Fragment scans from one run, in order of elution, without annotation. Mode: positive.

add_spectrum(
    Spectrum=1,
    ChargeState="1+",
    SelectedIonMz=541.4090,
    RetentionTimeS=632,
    mz=np.array([177.0884,179.1044,193.1197,209.1511,309.2033,325.2360,337.2341,353.2662,469.3500]),
    I=np.array([88,7,100,15,13,4,28,4,19])
)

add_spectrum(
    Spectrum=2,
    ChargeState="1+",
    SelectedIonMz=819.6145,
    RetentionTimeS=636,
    mz=np.array([177.0883,193.1196,209.1509,265.1777]),
    I=np.array([49,100,18,7])
)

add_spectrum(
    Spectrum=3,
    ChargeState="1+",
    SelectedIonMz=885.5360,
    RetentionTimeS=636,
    mz=np.array([177.0892,475.2119,519.2396,531.2361,547.2336,579.2573,606.2451,607.2557,885.5452]),
    I=np.array([3,5,15,4,100,13,12,67,4])
)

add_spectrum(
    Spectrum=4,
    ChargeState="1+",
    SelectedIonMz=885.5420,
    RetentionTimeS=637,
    mz=np.array([165.0881,474.2066,475.2159,519.2354,547.2339,579.2606,591.2631,606.2465,607.2556,857.5618]),
    I=np.array([3,3,3,8,100,14,5,16,63,4])
)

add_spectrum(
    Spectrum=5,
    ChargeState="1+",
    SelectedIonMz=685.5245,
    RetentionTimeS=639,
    mz=np.array([177.0884,179.1043,193.1197,209.1516,237.1469,265.1771,309.2045,325.2342,337.2333,353.2661,363.2501,469.3454,495.3671]),
    I=np.array([67,7,100,11,3,4,11,7,14,5,7,4,7])
)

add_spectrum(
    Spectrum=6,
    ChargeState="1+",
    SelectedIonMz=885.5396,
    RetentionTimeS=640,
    mz=np.array([177.0894,369.7121,443.4010,447.2191,473.1995,474.2068,475.0475,475.2122,519.2387,533.2203,547.2338,579.2579,591.2579,606.2463,607.2561,857.5641]),
    I=np.array([4,3,3,4,5,4,3,3,11,3,100,12,3,16,63,3])
)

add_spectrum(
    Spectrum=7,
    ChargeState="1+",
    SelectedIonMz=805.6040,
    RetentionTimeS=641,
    mz=np.array([177.0884,193.1197,209.1511,265.1769,281.2078,337.2353,353.2673,737.5089]),
    I=np.array([61,100,21,26,9,10,6,4])
)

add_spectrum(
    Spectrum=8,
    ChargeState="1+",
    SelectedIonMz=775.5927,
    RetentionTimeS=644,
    mz=np.array([177.0884,193.1197,209.1511,265.1772,337.2348,353.2663,497.3088,519.2915]),
    I=np.array([50,100,18,8,20,16,8,3])
)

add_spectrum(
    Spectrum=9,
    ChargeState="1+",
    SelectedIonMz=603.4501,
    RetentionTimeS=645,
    mz=np.array([80.9497,86.0051,262.9418,291.1929,347.2188,603.4423]),
    I=np.array([3,3,3,28,3,100])
)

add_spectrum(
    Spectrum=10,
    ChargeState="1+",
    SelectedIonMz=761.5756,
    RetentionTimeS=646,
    mz=np.array([177.0882,193.1196,209.1508,265.1770,281.2091,337.2355,353.2658,414.9579,425.3251,505.2989,561.7537,650.4635]),
    I=np.array([80,100,12,33,9,23,11,3,3,3,3,3])
)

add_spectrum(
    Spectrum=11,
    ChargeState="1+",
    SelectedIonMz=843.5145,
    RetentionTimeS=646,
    mz=np.array([87.8622,202.1956,260.7066,272.2489,310.9447,497.3080,519.2876,607.2914,639.3142,665.9855,775.5322]),
    I=np.array([4,5,4,4,6,19,6,8,16,5,100])
)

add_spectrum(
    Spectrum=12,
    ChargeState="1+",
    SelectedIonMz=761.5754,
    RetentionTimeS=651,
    mz=np.array([177.0883,179.1041,193.1196,209.1509,265.1771,281.2079,299.0627,337.2343,353.2654,425.3243]),
    I=np.array([62,3,100,20,41,13,3,31,14,7])
)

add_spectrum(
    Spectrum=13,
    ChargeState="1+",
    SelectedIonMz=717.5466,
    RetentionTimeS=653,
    mz=np.array([177.0883,179.1039,193.1194,207.1370,209.1506,239.9103,265.1769,281.2088,337.2346,353.2646,425.3228,497.3782]),
    I=np.array([94,4,100,3,11,4,43,6,35,13,9,4])
)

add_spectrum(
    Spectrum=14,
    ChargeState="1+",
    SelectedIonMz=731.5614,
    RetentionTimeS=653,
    mz=np.array([177.0883,179.1035,193.1195,209.1507,265.1771,291.1933,337.2345,353.2663,497.3806]),
    I=np.array([49,4,100,17,6,3,39,15,19])
)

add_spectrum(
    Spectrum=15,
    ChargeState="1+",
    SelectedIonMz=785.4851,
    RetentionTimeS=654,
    mz=np.array([83.0861,165.0884,314.3128,344.3265,493.2579,537.2852,563.3029,580.3041,581.3102,785.4968]),
    I=np.array([10,53,11,12,12,50,46,44,100,95])
)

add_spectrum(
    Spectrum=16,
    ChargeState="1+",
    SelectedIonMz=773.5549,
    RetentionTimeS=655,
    mz=np.array([105.0223,291.1924,505.3483,517.3150,585.4467,627.4846,773.5518]),
    I=np.array([5,21,5,8,13,5,100])
)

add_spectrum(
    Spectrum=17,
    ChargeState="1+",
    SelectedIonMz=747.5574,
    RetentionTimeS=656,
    mz=np.array([112.8751,133.8881,177.0883,193.1196,209.1503,265.1770,281.2086,337.2341,353.2654,425.3236,491.2980,671.0644,747.5553]),
    I=np.array([5,4,78,100,15,79,14,39,15,17,5,5,20])
)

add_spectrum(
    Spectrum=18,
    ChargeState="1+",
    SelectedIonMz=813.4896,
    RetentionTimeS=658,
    mz=np.array([519.2692,535.2666,563.3013,581.3121,591.2985,609.3070,813.4908]),
    I=np.array([3,5,58,23,5,100,3])
)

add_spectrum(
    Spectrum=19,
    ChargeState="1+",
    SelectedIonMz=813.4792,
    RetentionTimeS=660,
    mz=np.array([97.1010,117.0581,164.0142,165.1274,183.7880,534.2610,535.2714,563.3015,565.2816,581.3118,609.3082,626.4604,660.9971]),
    I=np.array([6,5,5,5,5,8,36,70,7,28,100,6,7])
)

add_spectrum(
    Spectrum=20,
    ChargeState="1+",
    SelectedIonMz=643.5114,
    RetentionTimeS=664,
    mz=np.array([177.0884,179.1030,193.1196,209.1510,337.2347,353.2650,497.3815]),
    I=np.array([84,6,100,12,50,7,38])
)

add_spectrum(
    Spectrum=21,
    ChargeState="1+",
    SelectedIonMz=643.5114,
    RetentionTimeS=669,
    mz=np.array([177.0883,179.1038,193.1196,209.1510,337.2347,353.2659,497.3808]),
    I=np.array([54,4,100,14,41,11,39])
)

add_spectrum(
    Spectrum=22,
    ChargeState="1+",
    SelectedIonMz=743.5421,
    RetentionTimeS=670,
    mz=np.array([93.0512,95.0854,158.1750,279.0240,284.0832,291.1939,317.8149,475.3376,487.3039,585.4501,743.5427]),
    I=np.array([4,14,3,3,3,21,3,8,8,18,100])
)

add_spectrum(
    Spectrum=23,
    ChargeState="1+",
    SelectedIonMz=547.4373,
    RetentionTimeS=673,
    mz=np.array([113.1321,193.0132,220.2480,305.1384,351.2143,547.4329]),
    I=np.array([4,46,3,59,100,76])
)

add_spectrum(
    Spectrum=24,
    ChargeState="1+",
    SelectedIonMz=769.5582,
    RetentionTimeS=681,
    mz=np.array([85.0493,155.1061,291.1933,423.4520,513.3163,585.4487,769.5579]),
    I=np.array([5,5,18,5,8,13,100])
)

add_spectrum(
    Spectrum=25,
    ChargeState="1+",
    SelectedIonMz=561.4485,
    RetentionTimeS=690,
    mz=np.array([91.4099,351.2150,365.2299,561.4465]),
    I=np.array([5,12,67,100])
)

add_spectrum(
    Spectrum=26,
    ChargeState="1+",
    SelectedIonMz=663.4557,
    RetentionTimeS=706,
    mz=np.array([301.2114,327.0781,383.1408,439.2036,495.2661,527.4022,551.3289,607.3915,663.4566]),
    I=np.array([9,29,44,67,100,5,53,28,6])
)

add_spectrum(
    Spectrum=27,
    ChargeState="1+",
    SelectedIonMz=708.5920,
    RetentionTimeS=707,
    mz=np.array([144.1017,162.1124,236.1493,327.0781,383.1400,439.2029,446.3491,454.3536,472.3636,495.2659,496.2680,551.3288,607.3903,663.4567,665.4644]),
    I=np.array([19,6,100,6,14,28,3,36,70,52,4,29,27,24,5])
)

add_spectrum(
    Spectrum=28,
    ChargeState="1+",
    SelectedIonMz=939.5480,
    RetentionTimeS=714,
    mz=np.array([442.2011,469.1883,501.2129,523.1970,524.2007,541.2064,542.2122,573.2365,574.2422,601.2305,602.2289,629.2302,633.2534,660.2428,661.2488,852.5420]),
    I=np.array([4,17,13,9,10,11,14,13,100,12,3,8,3,8,13,5])
)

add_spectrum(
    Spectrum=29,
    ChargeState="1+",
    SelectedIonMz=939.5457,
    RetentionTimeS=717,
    mz=np.array([442.2036,469.1882,501.2124,523.1974,524.1990,541.2068,542.2138,573.2322,574.2422,601.2291,629.2258,633.2549,660.2408,661.2451,852.5289]),
    I=np.array([3,19,8,5,8,10,14,11,100,10,6,3,5,12,5])
)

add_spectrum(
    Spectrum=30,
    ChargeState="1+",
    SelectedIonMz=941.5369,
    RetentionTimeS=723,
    mz=np.array([79.0242,80.9349,110.9105,322.0674,346.8048,527.2059,529.9608,559.2303,559.3094,581.2419,631.2175,663.2398,859.5263,881.5268,941.5413]),
    I=np.array([4,4,4,5,5,100,5,16,5,27,10,7,7,11,7])
)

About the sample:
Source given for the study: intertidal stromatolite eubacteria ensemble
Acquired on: Q Exactive
Preparation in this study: Dried or wet substrate cores extracted with 100% methanol; reverse-phase C18 LC-MS/MS on Q Exactive, positive ESI.
Method: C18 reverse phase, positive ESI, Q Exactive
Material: stromatolite substrate core
Core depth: top
Extract: methanol (100%)
Title: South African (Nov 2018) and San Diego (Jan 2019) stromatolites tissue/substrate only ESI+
